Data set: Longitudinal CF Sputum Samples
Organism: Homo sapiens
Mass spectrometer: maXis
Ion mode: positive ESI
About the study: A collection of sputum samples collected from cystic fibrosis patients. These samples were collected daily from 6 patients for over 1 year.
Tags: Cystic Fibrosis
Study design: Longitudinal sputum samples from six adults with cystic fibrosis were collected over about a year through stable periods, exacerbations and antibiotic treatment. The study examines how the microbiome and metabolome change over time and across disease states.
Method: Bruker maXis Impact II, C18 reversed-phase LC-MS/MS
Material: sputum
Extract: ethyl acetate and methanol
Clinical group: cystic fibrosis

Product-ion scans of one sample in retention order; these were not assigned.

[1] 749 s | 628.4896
strong (>30%): 560.501 561.507
medium (5-30%): 562.507
weak (<5%): 265.272 309.144 281.100 527.407 171.015 289.258 561.663 317.210 151.153 560.864 264.285 529.375 259.263 209.081 463.259

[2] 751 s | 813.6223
strong (>30%): 184.073
medium (5-30%): 810.596 811.600 605.554 146.986 809.594 627.520 264.272 750.508 185.077 813.621
weak (<5%): 125.003 633.529 341.342 247.171 625.511 751.515 86.092

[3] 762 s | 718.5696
strong (>30%): 184.073
medium (5-30%): 577.505 715.552 124.999 308.311 195.095 495.404 559.512 337.268 586.474 619.427 249.153 533.413 326.155 340.281 716.607 473.457 175.110

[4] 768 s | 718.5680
strong (>30%): 184.076
medium (5-30%): 715.533 577.521 243.177 439.215 185.080 323.143 104.987 339.282 473.216 273.019 419.266
weak (<5%): 651.556 683.331 499.474 657.613 480.430 668.658

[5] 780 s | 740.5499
strong (>30%): 184.072
medium (5-30%): 681.494 239.234 482.368
weak (<5%): 185.075 670.613 117.094 535.498 155.105 709.392 146.975 738.482 679.508 295.154 363.193 368.358 736.577 144.108

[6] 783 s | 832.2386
strong (>30%): 355.068 184.074 429.087
medium (5-30%): 239.096 503.103 300.067 146.983 299.064 357.072 167.055 775.511 359.021 505.105 773.512 777.542 164.009 357.317 285.012

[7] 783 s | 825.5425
strong (>30%): 184.071 756.549 757.556
medium (5-30%): 697.475 146.981 124.093 664.629 573.474 766.572 509.289 300.298 493.423 755.547 318.302 665.625 776.511 388.210 754.533

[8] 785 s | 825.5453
strong (>30%): 184.074 756.560
medium (5-30%): 697.476 757.545 165.112 822.640 664.619 698.492 758.550 822.548 823.529 686.447 754.550 766.571 825.542 166.114 756.617 128.149

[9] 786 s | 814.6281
strong (>30%): 184.074
medium (5-30%): 146.982 811.596 810.591 812.609 751.526 185.076 814.637 759.526 186.079 757.511
weak (<5%): 628.542 633.512 627.525 752.520 812.511 155.128 756.545

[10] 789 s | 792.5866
strong (>30%): 184.073
medium (5-30%): 792.584 733.511 185.076 789.615 788.615
weak (<5%): 146.981 734.517 186.078 587.539 790.572 735.526 86.098 790.611

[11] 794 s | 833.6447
strong (>30%): 184.072
medium (5-30%): 774.580 833.652 650.579 775.579 146.981 226.949 169.116 776.508 775.511 697.527 168.117 766.563 773.495 651.526 355.066 170.126 361.270

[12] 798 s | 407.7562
strong (>30%): 355.187 335.164 337.181 353.178 333.148 327.158 184.075 309.146 86.095 163.014
medium (5-30%): 255.066 347.184 191.003 342.807 190.045 322.796 223.091 361.176

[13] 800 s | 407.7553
strong (>30%): 355.194 337.184 335.164
medium (5-30%): 336.172 256.001 356.199 163.013 327.161 353.183 167.033 124.998 169.017 333.150 184.074 166.064 334.172 335.821 235.149

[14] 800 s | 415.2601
strong (>30%): 327.163 347.189 329.176 256.002 348.192 184.074 365.193 325.145 232.949 335.167 355.196 163.017 311.172 109.099 331.211
medium (5-30%): 86.096 176.037 207.046

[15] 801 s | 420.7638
strong (>30%): 335.167 355.194 333.153 337.179 356.193 184.076 163.013 269.983 336.171
medium (5-30%): 351.166 256.008 165.033 357.224 213.955 155.011 339.220 353.181 211.944

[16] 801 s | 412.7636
strong (>30%): 347.191 327.162 329.185 335.166 184.074 337.201 309.149 365.207 307.136 269.125 327.220 325.159
medium (5-30%): 133.101 256.004 359.255 311.175 240.102 312.032

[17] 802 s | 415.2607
strong (>30%): 347.188 329.178 337.208 240.099 319.192 256.001 415.265 311.167 348.193 309.146 327.158 184.073 365.196 331.217 339.219 325.147 345.190
medium (5-30%): 263.092

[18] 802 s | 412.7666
strong (>30%): 337.206 339.218 181.026 184.072 327.160 329.180 357.233 256.005 347.183 240.100 335.172 311.167 309.172 232.952
medium (5-30%): 353.170 359.171 86.111 135.114

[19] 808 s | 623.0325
strong (>30%): 623.031 540.003 558.016
medium (5-30%): 136.073 477.986 129.099 393.975 455.981 110.070 448.084 397.237 98.077 594.677 269.935 483.029 228.975 415.746 343.210

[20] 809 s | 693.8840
strong (>30%): 693.886
medium (5-30%): 113.070 214.116 506.441 157.107 204.084 184.072 131.080 129.106 689.377 86.098 466.291 613.810 691.494 681.401 682.336 692.025 689.317

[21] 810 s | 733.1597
strong (>30%): 184.072
medium (5-30%): 733.155 185.081 728.650 175.119
weak (<5%): 693.877 725.358 157.133 728.420 582.318 701.469 129.103 170.057 705.940 120.080 630.150 667.333 115.088

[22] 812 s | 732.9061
strong (>30%): 184.073 732.904
medium (5-30%): 544.329 120.080 185.079 544.817 731.404 636.598 670.691 729.558 607.920 660.175 587.706 519.800 506.281 505.523 638.947 629.340

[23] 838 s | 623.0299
strong (>30%): 623.032 540.004 558.016 477.983
medium (5-30%): 393.968 475.988 331.955 415.974 455.986 354.940 290.922 413.973 478.976 329.956 371.961 247.927 395.960 505.285

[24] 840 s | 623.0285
strong (>30%): 623.029 540.006
medium (5-30%): 415.967 558.014 477.986 455.989 393.972 268.983 541.001 290.924 331.957 394.970 353.961 229.920 266.992 475.988 395.967 457.989
